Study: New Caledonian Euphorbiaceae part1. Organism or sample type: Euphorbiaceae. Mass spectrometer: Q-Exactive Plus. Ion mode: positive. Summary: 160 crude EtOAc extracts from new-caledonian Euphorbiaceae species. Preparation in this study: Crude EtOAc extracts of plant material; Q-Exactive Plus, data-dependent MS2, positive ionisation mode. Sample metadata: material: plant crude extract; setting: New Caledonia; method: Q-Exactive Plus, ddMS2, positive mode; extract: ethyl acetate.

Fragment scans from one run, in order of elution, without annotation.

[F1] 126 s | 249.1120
strong (>30%): 131.085 159.080 187.075 189.091 204.078 249.112
medium (5-30%): 129.070 141.070 143.085 144.057 145.065 157.065 160.084 161.096 169.076 170.072 171.080 172.051 173.060 188.080 198.068 199.076 205.085 216.078 218.093 221.116 231.101
weak (<5%): 203.070

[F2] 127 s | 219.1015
strong (>30%): 174.067 189.091 201.091 219.101
medium (5-30%): 129.070 131.085 141.070 157.064 158.072 159.080 169.064 170.073 175.075 186.067 190.094
weak (<5%): 131.049 160.052 160.084 161.096 163.075 188.083 191.106 202.094

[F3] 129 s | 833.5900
strong (>30%): 833.591
weak (<5%): 475.327 493.336 588.414 589.406 606.421 701.499

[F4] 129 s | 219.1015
strong (>30%): 159.080 174.067 189.091 201.091 219.101
medium (5-30%): 129.070 131.085 132.089 141.070 157.065 158.072 160.084 169.064 170.071 175.073 186.067 190.094 191.108 202.094
weak (<5%): 130.073 137.060 142.073 160.052 161.096 171.080 187.072 188.083 203.107

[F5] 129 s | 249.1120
strong (>30%): 131.085 159.080 187.075 204.078 249.112
medium (5-30%): 128.062 129.070 141.069 143.085 144.056 145.065 157.065 161.096 169.076 170.072 171.080 173.059 174.067 175.075 189.091 198.068 199.075 205.085 216.078 218.093 219.102 221.117 231.101

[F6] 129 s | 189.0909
strong (>30%): 174.067 189.091
medium (5-30%): 129.070 157.065 158.072
weak (<5%): 128.062 130.073 131.085 143.085 146.073 161.096 175.071

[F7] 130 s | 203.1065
strong (>30%): 143.085 171.080 175.075 203.106
medium (5-30%): 128.062 161.059 162.067 174.067 188.083
weak (<5%): 79.055 84.960 115.055 137.060 142.073 143.049 144.089 153.069 160.052 163.071 172.084 176.078 187.071

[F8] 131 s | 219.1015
strong (>30%): 159.080 174.067 189.091 201.091 219.101
medium (5-30%): 64.030 129.070 131.085 141.070 157.065 158.073 169.064 170.072 175.075 186.067 190.094 191.106
weak (<5%): 64.033 131.049 137.060 144.057 161.096 163.076 188.082 202.094

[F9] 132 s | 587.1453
strong (>30%): 64.080
medium (5-30%): 88.908 101.888 114.091 195.865 263.862 569.568

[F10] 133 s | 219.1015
strong (>30%): 159.080 174.067 189.091 201.091 219.101
medium (5-30%): 129.070 131.085 132.089 141.070 157.065 158.072 160.084 169.064 170.071 175.073 186.067 190.094 202.094
weak (<5%): 130.073 137.060 142.073 144.057 160.052 161.096 171.078 187.072 188.083 191.108

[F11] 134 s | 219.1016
strong (>30%): 174.067 189.091 201.091 219.101
medium (5-30%): 129.070 131.085 141.070 157.065 158.073 159.080 169.065 175.075 186.068 190.094 191.106
weak (<5%): 137.060 144.057 160.052 161.096 163.075 170.072 188.083 202.094

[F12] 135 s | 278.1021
strong (>30%): 97.029 105.034 138.055
medium (5-30%): 84.045 96.045 114.055 278.102
weak (<5%): 60.045 68.050 69.034 86.060 106.037 139.059 149.023 156.065

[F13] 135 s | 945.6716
strong (>30%): 945.671
weak (<5%): 606.417 701.497 719.505

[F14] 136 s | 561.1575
strong (>30%): 421.111 561.157
medium (5-30%): 137.020 155.031 162.028 213.052 231.063 325.090
weak (<5%): 56.959 77.072 97.933 114.091 117.053 127.167 185.041 324.080

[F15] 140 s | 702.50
strong (>30%): 702.496
weak (<5%): 64.256

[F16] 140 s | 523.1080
strong (>30%): 153.018 191.034
medium (5-30%): 195.029 197.044 205.049 219.065 223.060 233.044 243.028 247.060 251.055 275.055
weak (<5%): 154.021 175.039 177.055 207.029 207.066 209.044 215.034 221.044 234.047 235.059 257.044 260.032 263.055 276.058 281.066 293.065

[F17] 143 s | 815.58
strong (>30%): 815.582
medium (5-30%): 64.060

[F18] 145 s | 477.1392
strong (>30%): 195.029 273.075
medium (5-30%): 69.034 81.034 85.029 97.029 99.044 109.029 127.039 147.044 153.018 187.060 219.029 243.029 261.039 274.079
weak (<5%): 73.029 103.039 114.091 177.019 191.034 297.076 339.086 381.096

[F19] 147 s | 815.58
strong (>30%): 815.581
weak (<5%): 82.005 177.827 209.950 306.236

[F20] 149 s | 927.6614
strong (>30%): 927.661

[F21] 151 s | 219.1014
strong (>30%): 174.067 189.091 201.091 219.101
medium (5-30%): 129.070 131.085 141.070 157.065 158.073 159.080 169.064 170.072 175.075 186.067 190.094 191.107
weak (<5%): 131.049 137.060 143.049 144.057 160.052 160.084 161.096 163.075 187.074 188.083 192.962 202.094

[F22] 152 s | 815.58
strong (>30%): 815.581
weak (<5%): 63.830 63.834 581.244

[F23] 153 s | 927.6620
strong (>30%): 927.661

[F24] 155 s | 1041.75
strong (>30%): 1040.746 1041.748

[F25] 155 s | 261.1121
strong (>30%): 189.091 201.091 219.101
medium (5-30%): 131.085 141.070 157.065 159.080 169.064 170.072 174.067 186.067 191.106 202.094 220.104 261.111
weak (<5%): 158.073 175.076 187.074 190.094 213.091 217.086

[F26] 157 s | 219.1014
strong (>30%): 174.067 189.091 201.091 219.101
medium (5-30%): 129.070 131.085 141.070 157.065 158.073 159.080 169.064 170.072 175.075 186.067 190.094 191.106 192.962
weak (<5%): 131.049 134.956 137.059 160.052 161.095 188.083 202.094

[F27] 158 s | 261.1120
strong (>30%): 189.091 201.091 219.101
medium (5-30%): 141.070 157.065 159.080 169.065 170.072 174.067 186.067 202.094 220.105 261.110
weak (<5%): 131.085 158.072 175.074 187.074 190.094 191.106 213.091

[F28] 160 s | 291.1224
strong (>30%): 231.101 249.112 291.122
medium (5-30%): 63.914 131.085 143.085 157.064 159.080 161.096 170.072 171.080 187.075 189.091 198.067 199.075 204.078 216.078 217.085 232.105 250.115
weak (<5%): 128.062 129.070 153.069 173.059 188.081 219.101 221.117 247.096

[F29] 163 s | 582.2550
strong (>30%): 201.091 261.112
medium (5-30%): 219.101 262.116
weak (<5%): 73.029 114.091 167.071 189.091 202.094

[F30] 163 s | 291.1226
strong (>30%): 231.102 249.112 291.123
medium (5-30%): 131.086 143.085 159.081 161.096 170.073 171.080 187.075 189.091 198.068 199.075 204.078 216.078 217.084 221.117 232.105 250.116
weak (<5%): 128.062 129.070 153.070 157.065 173.060 174.067 175.075 188.080 219.101

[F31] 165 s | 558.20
strong (>30%): 114.091 137.059 558.202
medium (5-30%): 73.029 96.081 163.075 209.165 227.175 228.160 497.178 498.177
weak (<5%): 69.070 115.095 132.102 138.063 151.075 155.031 175.075 187.075 189.091 210.168 219.100 226.190 271.972 322.249 325.144 347.126 359.112

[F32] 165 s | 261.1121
strong (>30%): 189.091 201.091 219.101
medium (5-30%): 131.085 141.070 159.080 169.065 170.072 174.067 186.067 202.094 261.112
weak (<5%): 157.065 158.073 175.076 187.074 190.094 191.107 213.090 217.086 220.105

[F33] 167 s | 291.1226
strong (>30%): 231.101 249.112 291.123
medium (5-30%): 131.086 157.065 159.080 161.096 170.072 171.080 187.075 189.091 198.067 199.075 204.078 216.078 217.085 219.102 221.118 232.105 250.115
weak (<5%): 128.062 129.070 143.085 153.070 173.060 174.068 203.070 247.096

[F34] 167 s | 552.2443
strong (>30%): 201.091 261.112
medium (5-30%): 219.101 262.115
weak (<5%): 73.029 189.091 202.094

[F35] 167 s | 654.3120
strong (>30%): 291.122
medium (5-30%): 114.091 231.102 249.112 292.124
weak (<5%): 71.050 85.029 233.117

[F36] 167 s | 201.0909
strong (>30%): 201.091
medium (5-30%): 141.070 158.072 169.065 170.072 186.067
weak (<5%): 142.073 143.086 145.065 159.080 168.056 171.080 173.096 187.071

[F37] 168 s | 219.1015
strong (>30%): 159.080 174.067 189.091 201.091 219.101
medium (5-30%): 129.070 131.086 141.070 157.065 158.072 169.064 175.075 186.067 187.075 190.094 191.107
weak (<5%): 131.049 132.089 137.060 144.057 160.052 160.084 161.096 163.075 170.072 188.083 202.095 204.078

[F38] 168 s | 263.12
strong (>30%): 190.094 202.094 220.105
medium (5-30%): 132.089 142.073 159.080 160.084 170.068 171.076 175.071 187.071 189.091 191.095 201.091 203.097 219.102 221.107
weak (<5%): 131.086 141.070 158.068 169.064 174.067 176.079 186.067 188.076 192.110 214.094 263.118

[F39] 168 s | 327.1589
strong (>30%): 133.065 137.060 163.075
medium (5-30%): 103.054 121.065 131.049 135.080 138.063 145.065 151.075 235.111
weak (<5%): 105.070 107.049 109.065 149.059 157.065 164.078 175.075 177.091 187.075 189.091 263.108 295.132

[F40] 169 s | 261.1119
strong (>30%): 189.091 201.091 219.101
medium (5-30%): 131.086 141.070 159.080 169.064 170.073 174.068 175.075 186.067 202.094 261.112
weak (<5%): 157.064 158.073 187.074 190.094 191.107 213.091 220.105

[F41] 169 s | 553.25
strong (>30%): 201.091 261.112
medium (5-30%): 73.029 137.060 163.075 189.091 202.094 219.101 262.115
weak (<5%): 114.091 133.065 151.075 220.105

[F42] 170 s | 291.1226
strong (>30%): 187.075 231.101 249.112 291.123
medium (5-30%): 131.086 159.080 161.096 170.073 171.080 189.091 198.067 199.075 204.078 216.078 217.084 232.106 250.115
weak (<5%): 129.070 143.085 153.070 157.065 173.060 188.080 219.101 221.117 247.096

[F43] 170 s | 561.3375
strong (>30%): 561.337
medium (5-30%): 238.152 318.179 337.221 450.305
weak (<5%): 114.091 137.060 219.111 246.121 247.106 264.132 319.182 338.225 364.184 377.217 429.284 451.309 460.291 478.301

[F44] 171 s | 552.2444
strong (>30%): 201.091 261.112
medium (5-30%): 219.101 262.115
weak (<5%): 73.029 137.060 189.091 202.094

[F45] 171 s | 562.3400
strong (>30%): 562.340
medium (5-30%): 137.060 219.111 238.152 318.179 319.180 337.221 338.225 450.305 451.308 478.300
weak (<5%): 57.034 85.029 114.091 201.090 239.156 246.122 247.106 261.111 264.134 364.185 377.216 378.219 429.280 460.290 461.293 473.272 479.304

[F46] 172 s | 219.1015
strong (>30%): 174.067 189.091 201.091 219.101
medium (5-30%): 129.070 131.086 141.070 157.065 158.073 159.080 169.064 175.075 186.067 190.094 191.106
weak (<5%): 131.049 137.060 143.086 144.057 160.052 160.084 161.096 170.072 173.096 187.075 188.083 202.094

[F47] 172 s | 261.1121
strong (>30%): 189.091 201.091 219.101
medium (5-30%): 141.070 159.080 169.064 170.072 174.067 186.067 202.094 261.112
weak (<5%): 131.086 157.065 158.072 175.075 187.075 190.094 191.106 220.105

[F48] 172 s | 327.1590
strong (>30%): 133.065 137.060 163.075
medium (5-30%): 103.054 121.065 131.049 135.080 145.064 151.075
weak (<5%): 105.070 107.049 109.065 134.068 138.063 157.064 164.078 171.080 175.075 177.091 187.075 189.091 235.111 245.095 263.107

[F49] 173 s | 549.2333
strong (>30%): 114.092 201.091 219.102 261.112
medium (5-30%): 137.060 189.090 209.165 262.115 291.102 292.105 323.127 324.131
weak (<5%): 71.049 85.029 88.950 96.081 151.075 228.159 263.106 293.118 308.103 349.145

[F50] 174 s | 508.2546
strong (>30%): 291.122
medium (5-30%): 114.091 231.101 249.113 292.128
weak (<5%): 52.926 152.171 189.088

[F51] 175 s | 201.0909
strong (>30%): 201.091
medium (5-30%): 141.070 158.073 169.065 170.072 186.067
weak (<5%): 72.938 111.044 114.055 114.956 128.951 132.958 145.101 146.962 146.974 155.974 156.983 158.974 159.080 159.117 159.946 171.080 173.096 177.956 184.034 187.071
